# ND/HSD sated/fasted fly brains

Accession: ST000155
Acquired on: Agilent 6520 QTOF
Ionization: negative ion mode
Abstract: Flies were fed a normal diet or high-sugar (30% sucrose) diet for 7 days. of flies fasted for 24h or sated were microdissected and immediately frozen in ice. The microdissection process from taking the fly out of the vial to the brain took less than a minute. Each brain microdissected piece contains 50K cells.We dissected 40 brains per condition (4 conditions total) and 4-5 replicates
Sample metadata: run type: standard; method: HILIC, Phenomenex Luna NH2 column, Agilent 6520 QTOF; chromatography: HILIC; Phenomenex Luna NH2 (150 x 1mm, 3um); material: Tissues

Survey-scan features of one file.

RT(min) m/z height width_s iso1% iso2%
15.91 313.925 5.3e2 9 - -
15.95 140.940 5.7e2 6 - -
15.96 337.897 8.9e2 41 - -
15.96 335.901 8.2e2 27 - -
16.00 212.911 9.7e2 18 - -
16.00 165.018 7.8e2 50 - -
16.00 440.871 7.3e2 14 - -
16.00 190.898 5.4e2 6 - -
16.01 272.880 6.9e2 17 - -
16.01 165.023 6.0e2 19 - -
16.03 365.888 1.1e3 53 - -
16.03 120.038 5.6e2 22 - -
16.05 194.937 1.1e3 27 - -
16.05 235.180 5.5e2 29 - -
16.06 204.912 5.6e2 17 - -
16.08 156.984 8.0e2 45 - -
16.08 236.862 6.9e2 17 - -
16.10 220.888 9.6e2 28 - -
16.10 115.075 5.9e2 13 - -
16.13 208.068 8.1e2 7 - -
16.13 412.821 7.4e2 13 - -
16.13 397.864 5.8e2 34 - -
16.15 346.877 7.0e2 62 - -
16.15 137.936 6.4e2 63 - -
16.15 260.920 5.2e2 12 - -
16.16 283.260 9.4e2 7 - -
16.18 216.913 5.8e2 17 - -
16.20 212.914 7.8e2 44 - -
16.21 247.043 7.9e2 20 - -
16.23 235.183 5.5e2 9 - -
16.23 414.868 5.4e2 8 - -
16.25 140.939 6.3e2 17 - -
16.25 60.994 5.7e2 14 - -
16.30 283.265 9.0e2 37 - -
16.36 372.864 6.7e2 14 - -
16.36 115.076 6.2e2 35 - -
16.36 204.910 6.1e2 12 - -
16.36 209.936 5.8e2 8 - -
16.38 257.924 1.0e3 53 - -
16.38 137.937 7.6e2 12 - -
